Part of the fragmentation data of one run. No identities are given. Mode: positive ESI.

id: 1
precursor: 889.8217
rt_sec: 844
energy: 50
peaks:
{1044.5604, 999}
{1120.0144, 979}

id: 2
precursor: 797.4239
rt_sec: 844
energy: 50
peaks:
{654.3597, 999}
{767.4487, 796}
{631.8345, 659}
{758.1418, 598}
{524.2460, 594}
{491.6736, 586}

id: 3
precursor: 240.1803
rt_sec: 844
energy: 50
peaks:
{176.0708, 999}
{89.0601, 857}
{66.5271, 848}
{165.6247, 839}
{100.8154, 812}
{71.4883, 755}

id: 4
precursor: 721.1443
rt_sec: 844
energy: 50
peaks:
{567.0582, 999}

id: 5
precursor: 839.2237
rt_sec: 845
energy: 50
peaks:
{110.0713, 999}
{365.7701, 977}
{504.3514, 943}
{94.0016, 928}
{712.3315, 913}
{120.0819, 891}
{129.1022, 889}
{298.8775, 782}

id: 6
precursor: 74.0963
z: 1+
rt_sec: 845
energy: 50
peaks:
{74.0964, 999}
{46.0651, 103}

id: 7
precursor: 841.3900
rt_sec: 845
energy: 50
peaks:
{654.3644, 999}
{767.4493, 927}
{467.1910, 599}
{768.4422, 539}
{553.3107, 454}
{820.4874, 407}
{655.3575, 336}
{709.3458, 326}
{449.2487, 321}
{604.3233, 313}
{524.2470, 305}
{772.4214, 279}
{412.2207, 278}
{761.1068, 270}
{445.2099, 257}
{539.2260, 248}
{508.2936, 239}
{538.2198, 213}

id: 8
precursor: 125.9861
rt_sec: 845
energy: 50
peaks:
{108.0445, 999}
{75.3479, 521}
{84.9601, 449}

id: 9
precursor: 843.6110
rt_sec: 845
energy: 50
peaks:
{655.8270, 999}
{786.7640, 711}

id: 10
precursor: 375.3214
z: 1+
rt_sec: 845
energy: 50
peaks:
{242.2000, 999}
{226.9342, 919}
{169.8616, 892}
{189.0785, 838}

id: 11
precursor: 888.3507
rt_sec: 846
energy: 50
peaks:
{110.0712, 999}
{298.8156, 460}
{94.0620, 438}
{113.8671, 379}
{303.3673, 369}
{172.9214, 346}

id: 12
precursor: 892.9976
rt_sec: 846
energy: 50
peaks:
{455.2996, 999}

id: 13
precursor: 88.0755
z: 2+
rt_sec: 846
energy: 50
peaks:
{88.0756, 999}
{70.0650, 446}
{43.0179, 202}
{94.7897, 80}
{41.0386, 73}
{73.2409, 70}
{69.8645, 70}
{51.8946, 66}

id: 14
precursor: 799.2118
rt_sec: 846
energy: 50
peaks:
{516.7865, 999}
{510.9351, 867}

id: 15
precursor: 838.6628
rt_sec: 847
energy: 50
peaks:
{110.0714, 999}
{303.0443, 518}
{259.8596, 504}
{492.5200, 457}

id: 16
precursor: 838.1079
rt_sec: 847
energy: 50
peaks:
{206.5074, 999}
{159.0671, 979}
{318.1562, 894}
{117.3473, 835}
{95.0701, 826}
{400.6413, 796}

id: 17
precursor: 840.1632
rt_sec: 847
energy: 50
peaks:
{110.0713, 999}
{131.4637, 234}
{200.5045, 232}
{228.4260, 210}
{130.6524, 188}
{185.6985, 185}
{153.3067, 182}

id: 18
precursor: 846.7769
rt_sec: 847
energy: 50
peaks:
{757.9839, 999}

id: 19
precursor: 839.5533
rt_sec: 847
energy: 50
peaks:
{110.0710, 999}
{120.0812, 398}
{228.4153, 394}
{157.0888, 371}

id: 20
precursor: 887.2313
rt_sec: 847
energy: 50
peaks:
{110.0713, 999}
{188.2162, 783}
{129.1035, 747}
{793.8262, 601}
{101.8969, 587}
{147.1159, 586}
{305.3760, 577}
{255.3035, 543}

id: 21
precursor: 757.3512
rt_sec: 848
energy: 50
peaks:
{457.2707, 999}

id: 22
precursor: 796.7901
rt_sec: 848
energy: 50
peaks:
{654.3512, 999}
{767.4512, 966}
{695.4011, 705}

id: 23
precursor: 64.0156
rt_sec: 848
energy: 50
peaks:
{43.3183, 999}
{45.9103, 992}

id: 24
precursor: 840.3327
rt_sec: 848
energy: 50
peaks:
{2926.5115, 999}
{1344.8069, 901}

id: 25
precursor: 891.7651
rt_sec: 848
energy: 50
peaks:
{767.4492, 999}
{586.9024, 926}

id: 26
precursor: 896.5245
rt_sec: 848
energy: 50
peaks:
{893.7583, 999}
{662.3144, 882}
{518.7853, 820}

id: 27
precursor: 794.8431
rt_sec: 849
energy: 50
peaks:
{110.0714, 999}
{405.0337, 937}
{132.9515, 887}

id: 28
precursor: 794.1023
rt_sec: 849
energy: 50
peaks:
{137.8747, 999}
{360.6519, 954}
{293.8718, 931}
{103.0517, 925}
{559.7034, 915}
{287.1116, 901}
{91.9805, 897}
{506.7160, 854}

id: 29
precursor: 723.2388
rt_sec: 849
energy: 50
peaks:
{110.0713, 999}
{84.0807, 770}
{86.0963, 501}
{135.8761, 364}
{109.0747, 345}
{530.1284, 341}
{265.7545, 318}

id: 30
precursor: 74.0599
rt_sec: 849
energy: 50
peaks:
{46.0651, 999}
{74.0604, 73}

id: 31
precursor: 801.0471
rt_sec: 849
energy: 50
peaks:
{110.0713, 999}
{86.0964, 487}
{84.0810, 470}
{155.1477, 384}
{216.1045, 335}

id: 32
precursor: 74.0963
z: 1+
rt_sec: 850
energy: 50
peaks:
{74.0964, 999}
{46.0651, 95}

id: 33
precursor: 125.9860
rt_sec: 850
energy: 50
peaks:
{108.0447, 999}
{84.9599, 488}
{94.6375, 411}

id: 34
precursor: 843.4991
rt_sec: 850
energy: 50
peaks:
{827.5770, 999}
{751.0041, 856}
{448.3924, 788}

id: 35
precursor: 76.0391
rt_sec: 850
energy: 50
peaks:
{76.0389, 999}
{69.2484, 660}

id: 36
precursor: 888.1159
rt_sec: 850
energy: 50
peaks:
{110.0714, 999}
{171.1082, 986}
{447.6512, 878}
{381.0908, 852}
{217.0531, 839}
{163.1925, 810}

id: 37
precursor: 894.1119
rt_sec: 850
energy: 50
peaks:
{3549.3899, 999}
{2657.2026, 908}

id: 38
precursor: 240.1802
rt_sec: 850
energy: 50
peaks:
{228.4181, 999}
{193.5847, 690}
{165.2921, 662}
{98.0990, 653}

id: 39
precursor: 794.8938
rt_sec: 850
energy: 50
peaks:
{110.0710, 999}
{152.8286, 746}
{185.5349, 723}
{526.2692, 708}

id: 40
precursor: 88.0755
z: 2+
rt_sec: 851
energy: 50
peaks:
{88.0755, 999}
{70.0649, 753}
{43.0179, 241}
{152.3633, 106}
{51.7300, 105}
{69.0732, 103}
{99.7107, 99}
{55.6267, 99}
{119.0498, 97}
{146.5182, 97}
{160.1767, 94}

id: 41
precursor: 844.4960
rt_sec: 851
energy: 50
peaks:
{727.3464, 999}
{777.8598, 967}
{533.0555, 909}

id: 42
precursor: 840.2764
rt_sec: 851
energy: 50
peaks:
{110.0711, 999}
{120.0812, 429}
{129.1025, 356}
{279.1146, 136}

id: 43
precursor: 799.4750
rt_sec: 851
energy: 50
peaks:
{790.4005, 999}
{775.2966, 792}
{417.3460, 719}
{527.1812, 717}
{463.3922, 715}
{563.2953, 707}
{684.6682, 676}
{737.2455, 661}
{615.8327, 654}
{687.6398, 643}
{643.6848, 613}
{585.9918, 597}
{415.2921, 594}
{411.6851, 575}

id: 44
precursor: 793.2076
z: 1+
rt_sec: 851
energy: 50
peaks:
{91.0414, 999}
{397.6572, 883}
{619.5120, 870}
{520.3622, 826}

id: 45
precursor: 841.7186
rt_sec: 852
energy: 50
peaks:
{767.4435, 999}
{654.3607, 713}
{768.4413, 472}
{821.4838, 399}
{467.1872, 368}
{772.4222, 362}
{554.2858, 353}
{417.2094, 302}
{553.3137, 296}
{751.4191, 290}
{790.9667, 270}
{670.3636, 246}
{524.2479, 235}
{401.1640, 222}

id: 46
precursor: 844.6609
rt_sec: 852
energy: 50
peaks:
{1063.3729, 999}
{1132.4977, 755}

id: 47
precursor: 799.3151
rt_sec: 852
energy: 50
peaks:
{508.0560, 999}

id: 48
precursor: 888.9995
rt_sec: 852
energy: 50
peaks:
{110.0716, 999}
{707.4093, 369}
{565.6912, 361}
{407.7056, 328}
{113.9132, 324}
{495.8228, 308}

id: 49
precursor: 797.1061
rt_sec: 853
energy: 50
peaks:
{767.4424, 999}
{654.3614, 992}
{749.4453, 829}
{620.8328, 590}
{772.4371, 581}
{449.2558, 577}

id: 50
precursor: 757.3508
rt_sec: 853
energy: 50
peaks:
{752.4053, 999}
{693.4003, 926}
{654.3640, 844}

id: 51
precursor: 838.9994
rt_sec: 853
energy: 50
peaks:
{110.0715, 999}
{117.0179, 556}
{120.0809, 543}
{288.8746, 536}
{260.9026, 470}
{412.6812, 436}

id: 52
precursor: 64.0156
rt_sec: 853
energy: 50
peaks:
{50.7416, 999}

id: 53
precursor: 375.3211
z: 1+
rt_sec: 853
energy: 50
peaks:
{267.1646, 999}
{53.0612, 948}
{101.2454, 908}

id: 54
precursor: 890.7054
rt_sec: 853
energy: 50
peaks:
{654.3516, 999}
{767.4464, 966}
{768.4507, 532}
{866.5045, 475}
{808.4399, 404}
{553.3027, 395}
{840.4362, 387}
{820.4821, 354}
{842.4557, 326}
{428.2489, 305}
{775.4419, 305}
{749.4416, 293}
{524.2427, 275}
{851.4952, 270}
{655.3620, 266}
{554.2864, 261}
{400.1620, 253}
{773.9682, 238}
{807.4324, 231}
{772.9274, 219}
{769.4440, 214}
{609.3357, 213}

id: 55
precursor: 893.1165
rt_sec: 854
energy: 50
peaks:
{693.4669, 999}

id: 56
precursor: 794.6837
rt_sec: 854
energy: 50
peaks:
{295.6762, 999}
{110.8708, 952}
{144.4396, 943}
{129.1028, 908}

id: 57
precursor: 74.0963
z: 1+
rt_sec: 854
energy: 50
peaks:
{74.0964, 999}
{46.0651, 116}

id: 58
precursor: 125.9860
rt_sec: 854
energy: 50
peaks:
{108.0447, 999}
{84.9594, 570}
{53.6132, 495}
{43.8269, 479}
{87.1470, 439}
{47.0219, 437}

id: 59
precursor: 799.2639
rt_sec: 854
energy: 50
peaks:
{476.1088, 999}

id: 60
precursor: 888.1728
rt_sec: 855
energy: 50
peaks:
{110.0713, 999}
{629.4724, 391}
{259.7461, 359}
{662.8242, 347}
{255.7600, 303}

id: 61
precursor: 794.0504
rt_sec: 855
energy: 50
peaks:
{3176.9402, 999}
{949.7136, 810}

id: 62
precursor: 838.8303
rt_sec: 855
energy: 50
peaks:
{110.0713, 999}
{194.0861, 454}
{120.0807, 384}
{466.0251, 353}
{155.0718, 352}
{149.9516, 345}

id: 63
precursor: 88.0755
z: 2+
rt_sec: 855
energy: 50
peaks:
{88.0756, 999}
{70.0651, 666}
{43.0179, 287}
{116.7357, 101}
{46.8042, 95}
{117.6026, 92}
{110.6817, 89}
{71.0493, 87}
{63.9615, 84}

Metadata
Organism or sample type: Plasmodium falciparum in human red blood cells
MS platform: Thermo Orbitrap Exploris 240
Strain: PfD7-GFP
Health: infected
Material: red blood cells
Dose: 41 µM
Time: 12 h
This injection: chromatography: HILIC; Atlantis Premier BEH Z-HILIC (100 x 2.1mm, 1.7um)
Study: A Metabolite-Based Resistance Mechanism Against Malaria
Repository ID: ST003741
